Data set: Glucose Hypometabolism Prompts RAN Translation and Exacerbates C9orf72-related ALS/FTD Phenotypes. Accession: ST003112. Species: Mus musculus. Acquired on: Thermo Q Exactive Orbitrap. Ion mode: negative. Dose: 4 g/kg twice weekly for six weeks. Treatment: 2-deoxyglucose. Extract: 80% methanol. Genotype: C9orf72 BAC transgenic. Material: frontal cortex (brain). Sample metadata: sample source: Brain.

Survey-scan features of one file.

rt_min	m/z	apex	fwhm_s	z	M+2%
11.20	166.054	3.9e4	23	-	-
11.20	452.134	3.8e4	5	-	-
11.20	299.038	3.2e4	7	-	-
11.22	211.001	1.7e5	7	-	-
11.22	212.999	6.0e4	6	-	-
11.22	494.109	5.3e4	6	-	-
11.22	382.063	4.7e4	8	-	-
11.22	347.025	4.1e4	13	-	-
11.22	215.994	3.7e4	13	-	-
11.22	404.054	3.4e4	8	-	-
11.22	137.003	2.7e4	7	-	-
11.24	116.934	1.1e5	15	-	-
11.24	236.005	7.6e4	19	-	-
11.24	120.035	7.0e4	134	-	-
11.24	163.040	5.4e4	8	-	-
11.24	355.980	4.6e4	4	-	-
11.24	237.019	4.0e4	7	-	-
11.26	356.976	2.0e5	11	-	-
11.26	475.111	1.1e5	9	-	-
11.26	306.222	7.2e4	10	-	-
11.26	490.094	5.5e4	5	-	-
11.26	250.057	4.6e4	6	-	-
11.26	119.025	2.6e4	14	-	-
11.28	522.088	2.2e5	15	1	-
11.28	175.000	1.4e5	16	-	-
11.28	329.112	1.4e5	7	-	-
11.28	188.056	1.3e5	15	-	-
11.28	280.103	9.6e4	9	-	-
11.28	369.056	8.7e4	6	-	-
11.28	371.083	5.9e4	6	-	-
11.28	89.002	2.8e4	15	-	-
11.30	146.063	1.5e5	13	-	-
11.30	125.900	1.2e5	13	-	-
11.30	438.022	1.2e5	14	-	-
11.30	146.070	1.2e5	13	-	-
11.30	140.035	1.0e5	66	-	-
11.30	374.053	9.4e4	15	-	-
11.30	146.237	7.8e4	11	-	-
11.30	276.036	2.8e4	8	-	-
11.32	320.062	2.9e5	11	-	-
11.32	201.021	1.8e5	11	-	-
11.32	349.041	1.2e5	18	-	-
11.32	162.020	1.1e5	25	-	-
11.32	419.009	8.8e4	6	-	-
11.32	357.134	8.8e4	9	-	-
11.32	119.038	5.4e4	14	-	-
11.32	89.763	3.8e4	12	-	-
11.34	112.988	3.7e5	19	-	-
11.34	234.991	3.2e5	15	-	-
11.34	145.804	2.1e5	11	-	-
11.34	73.029	1.8e5	8	-	-
11.34	158.082	1.7e5	430	-	-
11.34	146.289	1.7e5	9	-	-
11.34	153.030	1.4e5	73	-	-
11.34	127.004	1.2e5	12	-	-
11.34	278.002	1.0e5	7	-	-
11.34	317.057	3.7e4	11	-	-
11.36	293.099	2.9e5	7	-	-
11.36	71.014	2.5e5	15	-	-
11.36	330.064	2.1e5	11	-	-
11.36	300.040	1.2e5	8	-	-
11.36	337.089	1.0e5	9	-	-
11.36	152.035	7.5e4	74	-	-
11.36	131.071	4.6e4	13	-	-
11.38	374.041	2.6e5	18	-	-
11.38	174.708	2.0e5	15	-	-
11.38	330.979	1.4e5	18	-	-
11.38	366.040	1.4e5	21	-	-
11.38	331.046	1.3e5	9	-	-
11.38	331.055	9.1e4	11	-	-
11.38	100.040	9.1e4	24	-	-
11.38	392.052	7.7e4	21	-	-
11.38	357.027	6.0e4	15	-	-
11.38	496.987	4.4e4	11	-	-
11.38	86.000	3.5e4	11	-	-
11.38	290.088	3.0e4	14	-	-
11.40	102.020	3.5e5	81	-	-
11.40	278.998	3.3e5	19	-	-
11.40	113.024	3.2e5	18	-	-
11.40	175.039	2.3e5	15	-	-
11.40	504.091	1.7e5	14	-	-
11.40	193.035	1.7e5	19	-	-
11.40	436.023	1.7e5	13	-	-
11.40	321.087	1.4e5	25	-	-
11.40	391.032	1.2e5	15	-	-
11.40	244.014	1.2e5	7	-	-
11.40	216.013	9.4e4	30	-	-
11.40	394.016	9.1e4	12	-	-
11.40	362.051	8.7e4	9	-	-
11.40	377.053	7.0e4	12	-	-
11.40	128.073	3.9e4	15	-	-
11.40	87.766	3.7e4	11	-	-
11.42	137.035	1.4e5	5	-	-
11.42	135.045	9.6e4	20	-	-
11.42	378.104	9.3e4	7	-	-
11.42	514.997	5.6e4	6	-	-
11.42	129.032	2.7e4	15	-	-
11.43	74.025	1.4e5	26	-	-
11.43	127.897	7.5e4	18	-	-
11.43	650.216	6.2e4	9	-	-
